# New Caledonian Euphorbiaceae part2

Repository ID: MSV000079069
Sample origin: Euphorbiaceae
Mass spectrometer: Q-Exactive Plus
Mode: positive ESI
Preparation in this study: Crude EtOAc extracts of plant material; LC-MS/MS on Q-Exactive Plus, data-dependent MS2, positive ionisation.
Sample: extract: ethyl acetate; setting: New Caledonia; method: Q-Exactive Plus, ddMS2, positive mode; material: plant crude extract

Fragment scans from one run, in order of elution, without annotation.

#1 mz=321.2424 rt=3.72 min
81.0704 46
83.0497 43
93.0701 51
95.0858 100
105.0703 34
107.0858 82
109.1013 96
119.0855 63
121.1014 60
123.1167 40
133.1013 56
135.1168 77
137.0960 40
145.1013 34
147.1168 57
151.1118 56
159.1169 54
161.1324 52
173.1324 45
267.2106 43
285.2207 81
321.2430 72

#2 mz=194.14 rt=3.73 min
72.0450 4
100.0760 6
101.0793 5
119.0494 52
120.0527 100
121.0552 8

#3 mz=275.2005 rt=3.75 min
55.0549 24
67.0548 38
69.0705 26
79.0547 28
81.0703 71
91.0546 41
93.0702 37
95.0858 64
105.0701 74
107.0858 54
109.1013 46
119.0856 82
121.1012 38
131.0856 24
133.1012 100
135.1166 38
145.1011 39
147.1167 89
149.1323 48
159.1167 29
161.1326 33
275.2010 95

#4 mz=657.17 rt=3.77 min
69.0341 31
123.0442 43
141.0545 33
151.0390 36
169.0495 75
170.0528 26
183.0652 46
193.0496 39
194.0529 19
377.0652 53
378.0687 100
379.0714 30
406.0638 17
456.1064 19
462.0890 24
472.1098 46
473.1136 18
500.1057 61
501.1095 26
518.1165 42
519.1193 19
532.1313 36

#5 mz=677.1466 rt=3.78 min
109.1017 5
121.0286 97
161.0597 7
191.0315 67
205.0473 5
219.0263 19
234.0492 4
283.0568 6
385.0919 5
417.0572 10
449.0828 35
459.0675 17
467.0927 4
477.0786 38
478.0807 7
573.1313 5
599.1143 7
601.1337 5
617.1199 10
627.1091 6
659.1318 33
677.1470 100

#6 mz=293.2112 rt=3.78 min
81.0704 25
93.0703 19
95.0860 33
105.0703 18
107.0859 39
109.1015 32
119.0857 32
121.1014 93
123.1170 23
133.1013 17
135.0805 100
135.1168 32
149.0962 26
153.0911 20
159.1168 17
161.1325 21
175.1481 33
229.1951 29
239.1794 19
257.1899 58
275.2002 28
293.2111 83

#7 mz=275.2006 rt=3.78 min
81.0704 64
93.0704 44
95.0860 71
105.0702 72
107.0859 73
109.1015 51
119.0858 87
121.1014 100
123.1171 29
133.1013 53
135.0806 87
135.1169 39
145.1012 28
147.1169 31
149.0961 31
149.1326 27
159.1168 30
161.1325 30
173.1326 24
229.1950 24
257.1900 37
275.2006 63

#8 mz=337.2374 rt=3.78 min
81.0704 23
93.0703 20
95.0859 29
105.0701 15
107.0858 35
109.1015 23
111.0807 14
119.0857 18
121.1013 33
123.1169 16
133.1012 18
135.0805 100
135.1167 27
139.0753 16
145.1012 14
147.1168 31
149.0960 25
153.0909 19
159.1167 13
161.1324 17
283.2055 13
337.2371 32

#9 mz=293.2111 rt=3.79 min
81.0704 25
93.0703 20
95.0859 32
105.0702 21
107.0858 36
109.1014 33
119.0857 35
121.1013 100
123.1169 24
133.1012 20
135.0805 98
135.1167 33
136.0838 17
149.0960 25
153.0910 19
161.1324 23
175.1481 30
229.1948 24
257.1898 47
258.1930 20
275.2002 23
293.2109 67

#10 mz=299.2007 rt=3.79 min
57.0706 46
95.0860 37
107.0860 27
109.1016 48
131.0853 25
143.0857 26
145.1009 25
155.0854 32
157.0649 100
157.1013 29
169.1011 42
183.1168 47
197.0956 36
197.1323 29
215.1068 44
223.1478 26
229.1225 28
239.1789 38
241.1588 55
253.1948 32
281.1903 39
299.2006 73

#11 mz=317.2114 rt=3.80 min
55.0550 75
59.0499 18
83.0860 100
95.0860 26
109.1015 41
123.1172 22
127.1120 29
145.1008 20
157.1014 19
159.1167 25
163.0755 28
169.1011 20
171.1166 18
183.1166 25
217.1224 22
229.1948 21
239.1789 17
241.1583 18
257.1896 35
281.1906 18
299.1998 25
317.2111 23

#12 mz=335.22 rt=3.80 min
81.0703 23
93.0702 27
95.0859 29
105.0701 23
107.0858 57
109.1015 29
111.0808 21
119.0857 44
121.1013 55
131.0854 22
133.1012 43
135.0805 100
135.1168 27
137.0597 65
145.1013 38
149.0960 39
151.0754 43
153.0908 28
159.1168 25
257.1898 39
317.2100 21
335.2204 74

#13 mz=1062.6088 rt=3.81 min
315.1038 2
375.1250 4
390.1485 4
683.3605 3
710.3580 3
711.3553 100
712.3581 20
726.3782 62
727.3815 16
744.3881 2

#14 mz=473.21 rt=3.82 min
81.0703 2
147.1170 3
375.1263 4
409.1670 22
410.1682 4
427.1778 43
428.1828 8
432.1828 100
433.1861 21
450.1941 17
451.1980 5

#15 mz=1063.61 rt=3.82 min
315.1040 4
375.1248 7
390.1486 5
393.1364 2
527.2090 2
683.3596 3
711.3555 100
712.3582 65
713.3615 7
726.3784 56
727.3821 49
728.3857 6
744.3899 3

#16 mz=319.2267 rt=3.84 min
81.0704 83
93.0702 63
95.0859 100
107.0858 85
109.1016 92
119.0856 54
121.1013 96
123.1169 88
133.1012 54
135.0805 76
135.1167 60
139.1114 40
147.1167 50
149.0964 64
151.0753 48
175.1114 37
179.1070 42
237.1845 86
273.2215 49
283.2058 36
301.2161 77
319.2266 45

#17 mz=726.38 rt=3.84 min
315.1040 9
375.1249 14
390.1487 6
393.1367 6
409.1680 2
451.1785 3
527.2084 5
679.3622 3
683.3628 3
693.3441 3
709.3757 5
710.3593 2
711.3552 100
712.3589 20
726.3797 19

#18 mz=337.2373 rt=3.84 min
81.0704 21
93.0703 17
95.0859 27
105.0701 16
107.0858 38
109.1014 22
111.0807 15
119.0859 20
121.1014 35
123.1169 17
133.1013 22
135.0805 100
135.1168 26
139.0754 19
145.1013 13
147.1169 31
149.0962 27
149.1326 13
153.0909 23
161.1322 19
283.2057 13
337.2370 33

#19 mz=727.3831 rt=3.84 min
315.1043 13
316.1084 4
375.1250 23
376.1285 6
390.1496 9
391.1550 10
393.1370 10
409.1656 6
427.1779 12
451.1801 5
527.2095 8
528.2155 5
661.3590 5
679.3659 14
691.3611 8
694.3476 4
709.3757 23
710.3785 5
711.3553 100
712.3582 81
713.3585 14
727.3855 94

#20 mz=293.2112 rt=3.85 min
55.0549 34
67.0548 42
69.0705 26
79.0548 24
81.0704 51
83.0860 29
93.0703 35
95.0495 100
95.0859 39
105.0700 23
107.0857 47
109.1014 27
119.0855 26
121.1011 30
131.0854 22
133.1013 26
145.1012 28
149.0960 32
151.1115 32
163.1116 44
275.2000 29
293.2105 80

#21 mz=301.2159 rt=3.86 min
81.0706 17
95.0860 53
107.0859 29
109.1014 24
119.0859 16
121.1015 20
123.1171 17
133.1014 27
135.1171 17
145.1012 21
147.1171 15
151.1120 16
159.1171 21
185.1326 28
199.1481 32
203.1432 38
217.1588 26
227.1434 21
243.1748 24
255.2108 30
283.2057 57
301.2163 100

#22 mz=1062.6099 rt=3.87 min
375.1252 4
390.1488 3
393.1360 2
683.3575 3
710.3644 2
711.3554 100
712.3582 20
726.3785 63
727.3824 15
744.3893 4

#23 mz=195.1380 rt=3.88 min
67.0548 54
79.0547 31
81.0340 56
81.0703 100
83.0496 27
90.9481 20
91.0547 28
93.0703 65
95.0859 48
97.0651 20
107.0858 32
118.9250 42
121.0649 24
131.0856 20
133.1012 35
135.1168 56
149.1324 26
159.1167 25
166.9951 37
177.1271 19
185.0058 22
195.1378 30

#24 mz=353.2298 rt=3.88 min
77.0438 2
77.0777 1
93.0705 2
95.0862 2
97.8732 2
105.0702 3
107.0858 3
109.1018 2
133.1014 2
154.0879 2
243.1441 2
253.1284 3
335.1761 2
353.2295 100

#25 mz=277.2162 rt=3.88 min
55.0186 35
55.0550 38
67.0549 56
69.0705 45
79.0548 56
81.0704 80
83.0861 32
93.0703 100
95.0859 61
107.0858 88
109.1015 41
111.0807 78
119.0857 34
121.1014 83
128.1184 50
133.1012 46
135.1169 72
147.1168 32
149.1325 35
196.1807 38
262.0469 36
277.2160 40

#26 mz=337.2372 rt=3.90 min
63.9376 21
81.0704 20
93.0703 15
95.0859 33
107.0858 33
109.1015 23
119.0859 15
121.1013 31
123.1168 17
133.1011 18
135.0805 100
135.1167 26
139.0755 17
145.1013 15
147.1169 29
149.0962 24
149.1328 17
153.0911 19
159.1167 13
161.1320 15
187.1477 14
337.2372 34

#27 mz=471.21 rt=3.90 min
55.0550 6
83.0496 8
111.0444 16
127.0755 5
149.0233 18
150.0270 2
155.0703 100
156.0737 17
177.0544 3
193.0496 76
194.0531 14
237.0757 31
238.0792 8
255.0863 16
256.0901 4
281.1020 25
282.1055 6
365.1242 5
409.1495 13
410.1529 6
453.1758 12
454.1796 6

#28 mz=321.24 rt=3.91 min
81.0704 44
83.0860 35
93.0702 40
95.0860 95
105.0702 37
107.0858 61
109.1015 91
119.0858 49
121.1014 46
133.1011 47
135.1166 39
145.1010 43
147.1169 51
159.1168 43
161.1325 49
163.1482 34
173.1326 51
187.1482 35
267.2112 54
285.2213 100
303.2312 48
306.0292 41

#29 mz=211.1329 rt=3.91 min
55.0550 20
67.0549 21
79.0548 22
81.0341 100
81.0704 31
83.0497 41
83.0861 35
91.0547 27
93.0704 17
95.0496 33
95.0860 14
97.1015 13
105.0703 18
107.0859 11
119.0858 20
129.0700 11
131.0857 13
133.1013 14
147.1169 17
157.1012 18
175.1118 14
193.1224 19

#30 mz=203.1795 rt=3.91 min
67.0548 6
69.0705 9
81.0704 27
84.9602 18
91.0547 5
93.0704 14
95.0860 55
105.0702 32
107.0859 33
109.1015 45
119.0858 52
121.1014 19
123.1170 10
133.1013 38
135.1169 4
147.1169 59
148.1200 4
161.1325 25
162.9734 5
175.1482 19
180.9844 4
203.1796 100

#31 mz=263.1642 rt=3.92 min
67.0548 8
69.0705 8
81.0704 9
93.0703 6
95.0495 5
95.0859 8
97.0289 5
105.0702 6
107.0858 6
111.0443 4
119.0858 6
121.0650 12
121.1015 5
123.0442 100
133.1012 12
135.1168 5
137.0597 5
147.0804 16
147.1168 7
149.0961 4
161.0961 8
189.1637 6

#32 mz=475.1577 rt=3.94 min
51.9321 1
64.3114 13
64.3150 3
95.0853 2
116.7021 1
170.6872 1
381.5096 1
475.1573 100

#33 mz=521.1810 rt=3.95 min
107.0494 18
121.0286 100
122.0320 10
167.0702 19
201.0908 12
229.0863 12
231.1016 15
248.0827 9
263.1058 13
276.0775 9
290.0929 11
291.1003 21
307.0959 11
308.1042 16
336.0981 10
337.1060 21
353.1014 23
354.1056 11
368.1249 32
369.1288 14
383.1486 28
384.1521 16

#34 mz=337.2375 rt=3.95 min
81.0705 26
93.0702 22
95.0860 31
105.0702 16
107.0858 37
109.1016 27
111.0807 16
119.0860 21
121.1014 31
123.1172 20
133.1014 18
135.0806 100
135.1170 30
139.0755 15
145.1013 15
147.1169 37
149.0963 22
149.1324 14
153.0910 22
159.1170 17
161.1326 21
337.2375 31

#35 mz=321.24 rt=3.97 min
81.0704 84
93.0704 69
95.0860 100
107.0858 76
109.1015 97
119.0859 53
121.1013 66
123.1170 55
133.1013 53
135.0806 57
135.1171 59
145.1015 56
147.1172 46
159.1172 60
173.1323 55
177.1275 56
178.1311 68
200.1518 49
267.2108 47
284.2091 70
285.2210 89
302.2195 96

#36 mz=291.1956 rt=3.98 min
55.0550 33
57.0342 70
67.0548 50
69.0704 34
79.0548 52
81.0704 76
91.0547 43
93.0702 54
95.0860 45
105.0702 42
107.0858 71
109.0651 58
117.0701 48
119.0857 56
131.0856 63
133.1013 39
135.0805 100
145.1011 66
157.1010 33
161.0958 39
165.0911 57
273.1854 34

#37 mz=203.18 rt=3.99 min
69.0705 10
81.0704 24
84.9602 37
91.0546 8
93.0703 15
95.0860 54
105.0702 32
107.0859 35
109.1015 42
119.0857 35
121.1014 21
123.1171 10
133.1013 34
145.1012 10
147.1169 76
159.1169 11
161.1325 28
162.9736 9
175.1480 12
180.9840 9
185.1324 7
203.1795 100

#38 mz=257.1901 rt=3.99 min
69.0341 11
69.0705 23
81.0704 26
83.0497 8
95.0859 8
99.0809 13
105.0702 100
119.0857 33
121.1013 17
131.0856 19
134.9561 14
139.1118 14
145.1012 55
150.9508 8
157.1012 17
159.1169 85
173.1326 21
178.9457 8
183.1168 15
199.1482 18
239.1794 10
257.1902 13

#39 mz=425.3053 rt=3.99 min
81.0704 62
93.0702 45
95.0858 81
107.0859 85
109.1014 84
119.0856 67
121.1013 100
133.1012 92
135.1169 75
145.1010 54
147.1168 96
149.1326 51
159.1168 77
161.1324 64
173.1325 80
175.1480 69
185.1323 48
187.1482 67
189.1635 40
199.1482 47
201.1638 46
205.1221 44

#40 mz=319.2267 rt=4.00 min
81.0703 32
93.0704 28
95.0860 47
107.0858 42
109.1016 47
119.0857 29
121.1013 29
133.1011 29
145.1008 30
159.1168 33
163.1116 36
175.1476 29
177.1275 100
185.1326 26
189.1633 33
199.1482 62
203.1425 42
217.1585 46
243.1743 34
283.2057 63
301.2159 95
319.2274 35

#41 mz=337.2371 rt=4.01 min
81.0704 30
93.0703 26
95.0860 36
105.0701 21
107.0860 38
109.1015 26
111.0806 15
119.0859 24
121.1014 33
123.1170 18
133.1013 19
135.0805 100
135.1167 29
139.0752 18
145.1013 17
147.1169 34
149.0962 26
153.0910 19
159.1170 16
161.1325 20
305.0020 16
337.2365 40

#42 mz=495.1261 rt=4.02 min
63.9723 42
63.9760 17
79.0217 3
81.0705 4
90.0621 4
157.9367 3
191.8003 3
323.1639 4
495.1259 100

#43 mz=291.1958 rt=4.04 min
55.0549 24
57.0343 33
67.0548 31
79.0548 35
81.0704 60
91.0547 34
93.0702 32
95.0858 25
97.1016 24
105.0702 27
107.0859 35
109.0651 46
117.0702 34
119.0856 60
121.0650 23
131.0855 41
135.0805 100
145.1014 41
147.0803 56
149.0964 25
161.0961 30
273.1847 28

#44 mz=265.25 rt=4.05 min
60.0563 100
69.0705 58
70.0738 4
86.0970 2
128.1184 82
129.1222 8
196.1809 70
197.1844 14
265.2465 14

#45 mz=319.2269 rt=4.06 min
69.0704 16
81.0703 16
93.0702 16
95.0858 20
105.0700 13
107.0857 20
109.1013 19
119.0855 18
121.1012 18
133.1011 13
135.0803 24
145.1010 12
147.1167 13
159.1167 12
199.1481 12
225.1633 12
231.1381 12
243.1745 18
255.2109 12
283.2052 45
301.2157 94
319.2262 100

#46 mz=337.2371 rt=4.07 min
81.0704 23
93.0703 21
95.0859 32
105.0701 15
107.0859 34
109.1015 24
111.0807 14
119.0857 24
121.1014 36
123.1170 19
133.1012 19
135.0805 100
135.1168 27
137.0960 14
139.0753 17
147.1168 31
149.0961 24
149.1324 13
153.0910 20
159.1167 13
161.1326 14
337.2373 33

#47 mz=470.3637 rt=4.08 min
81.0704 5
95.0859 10
100.0760 17
107.0859 8
109.1016 10
119.0857 6
121.1015 14
123.1170 5
133.1014 10
135.1168 8
147.1167 6
151.1117 5
159.1168 5
173.1326 5
175.1484 12
187.1481 11
189.1638 5
193.1585 5
201.1639 12
215.1800 6
452.3530 7
470.3633 100

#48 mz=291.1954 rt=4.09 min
57.0342 100
67.0549 39
79.0547 26
81.0704 32
85.0652 19
91.0546 43
93.0704 29
95.0859 22
105.0702 27
107.0857 18
109.0651 36
117.0701 33
119.0857 25
131.0856 38
133.1013 16
135.0805 46
143.0853 19
145.1011 31
147.0805 22
157.1009 18
161.0961 17
217.1587 21

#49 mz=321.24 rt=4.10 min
69.0704 29
81.0703 100
93.0702 50
95.0858 77
105.0701 29
107.0858 63
109.1015 51
119.0857 33
121.1012 59
123.0807 21
123.1169 30
133.1011 31
135.1166 38
137.0960 28
145.1011 23
147.1167 37
151.1117 31
159.1168 25
161.1323 32
285.2203 24
306.0884 26
321.2411 22

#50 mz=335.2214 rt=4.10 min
93.0703 12
95.0859 15
107.0857 26
109.1014 12
111.0807 12
119.0856 15
121.1013 30
125.0961 13
133.1012 15
135.0804 100
135.1167 13
137.0960 13
145.1011 24
147.1167 11
149.0960 29
153.0909 18
159.1167 12
163.1116 21
257.1896 15
281.1898 12
299.2000 13
335.2208 26

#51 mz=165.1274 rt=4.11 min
67.0548 12
79.0548 27
81.0704 52
91.0547 8
93.0703 16
95.0859 14
99.0808 23
105.0702 21
107.0859 11
109.0651 9
109.1015 3
115.9643 13
116.9721 4
119.0857 12
121.1013 34
122.1047 3
123.1170 100
124.1203 5
137.1325 5
142.9668 7
147.1168 27
165.1274 57

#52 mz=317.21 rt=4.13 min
81.0704 30
93.0703 43
95.0860 39
107.0858 45
109.1013 43
119.0859 32
121.1014 31
133.1011 27
135.0805 42
137.0961 95
157.1012 30
163.1118 52
175.1118 29
177.1272 73
197.1327 44
201.1277 31
215.1429 55
241.1588 38
257.1903 28
281.1902 57
299.2002 100
317.2103 66

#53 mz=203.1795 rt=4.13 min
67.0548 5
69.0705 6
81.0704 18
84.9602 4
91.0548 3
93.0703 12
95.0859 56
96.0891 2
105.0702 19
107.0859 31
109.1015 37
119.0857 17
121.1014 20
123.1169 8
133.1013 21
135.1169 4
147.0805 5
147.1168 42
148.1197 3
161.1325 17
175.1481 10
203.1795 100

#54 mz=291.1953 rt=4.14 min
55.0550 37
67.0550 50
69.0705 33
79.0549 39
81.0705 69
83.0862 42
91.0547 43
93.0704 44
95.0860 44
97.1018 43
105.0704 32
107.0861 47
117.0705 32
119.0858 100
125.0963 40
131.0861 39
133.1014 32
135.0807 30
145.1014 54
147.0806 84
161.0963 45
273.1850 35

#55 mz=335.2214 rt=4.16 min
81.0705 20
93.0704 19
95.0860 20
105.0701 15
107.0859 32
109.1014 14
119.0858 18
121.1014 33
133.1014 18
135.0805 100
135.1170 20
137.0959 16
145.1013 24
149.0961 35
150.9512 14
153.0911 21
159.1171 16
161.0961 14
163.1120 23
257.1900 13
299.2008 15
335.2203 43

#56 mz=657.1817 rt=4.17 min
69.0341 24
123.0443 39
141.0548 30
151.0390 32
155.0700 22
169.0495 84
183.0652 56
193.0496 56
377.0657 69
395.0742 20
455.0988 55
459.1079 20
473.1202 30
483.1056 19
487.0996 26
501.1178 100
519.1284 86
533.1451 21
547.1232 31
561.1398 37
579.1497 31
597.1563 21

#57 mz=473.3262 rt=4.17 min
95.0859 100
105.0702 45
107.0858 86
109.1015 76
119.0858 80
121.1014 90
125.0960 49
133.1013 83
135.1169 75
145.1015 55
147.1170 58
159.1169 59
161.1328 62
173.1323 52
175.1478 61
185.1328 49
187.1479 52
189.1639 83
201.1638 50
205.1227 61
207.1745 85
427.3217 86

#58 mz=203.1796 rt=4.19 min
67.0550 6
69.0706 8
81.0705 24
84.9603 27
93.0704 14
95.0860 56
105.0703 26
107.0859 33
109.1015 30
119.0858 24
121.1016 22
133.0650 13
133.1014 28
145.1013 11
146.1047 18
147.1170 55
160.1201 12
161.1328 19
162.9739 6
175.1485 11
185.1328 6
203.1797 100

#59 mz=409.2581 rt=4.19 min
60.0564 21
81.0705 40
93.0704 31
95.0860 52
105.0703 22
107.0859 48
109.1016 38
111.0808 19
119.0859 30
121.1015 51
123.1171 25
133.1014 33
135.0806 100
135.1170 35
145.1014 25
147.1170 57
149.0961 25
153.0911 18
159.1169 27
161.1326 31
187.1483 19
283.2060 19

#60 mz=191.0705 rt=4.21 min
81.0705 8
95.0861 11
103.0547 73
105.0703 14
107.0860 11
117.0703 11
118.0417 66
130.0415 25
131.0495 86
131.0858 10
133.1013 7
135.1171 15
145.1014 7
146.0364 9
148.0520 29
149.0236 31
151.0066 12
163.0755 23
173.0600 16
173.1326 13
176.0470 100
191.0705 83

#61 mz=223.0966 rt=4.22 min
56.9656 3
62.0193 15
81.0705 9
95.0497 10
95.0863 12
109.1017 5
121.1018 2
147.1173 5
149.0237 100
150.0272 7
155.9756 5
177.0552 5

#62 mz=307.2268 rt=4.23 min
69.0705 26
81.0704 52
93.0704 36
95.0860 49
105.0703 36
107.0859 55
109.0651 67
109.1015 29
119.0858 35
121.0652 24
121.1014 29
133.1011 23
135.0805 24
135.1168 22
147.1170 24
149.1324 24
161.1326 22
163.1119 28
165.1274 62
177.1272 25
261.2211 45
289.2161 100

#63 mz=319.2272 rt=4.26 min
81.0705 29
93.0704 26
95.0861 33
107.0860 42
109.1016 31
119.0860 27
121.1016 36
131.0859 22
133.1014 27
135.0809 20
145.1014 35
147.1170 27
149.0963 25
157.1017 22
159.1170 38
177.0553 25
185.1331 22
199.1486 23
243.1746 100
283.2057 25
301.2170 19
319.2268 41
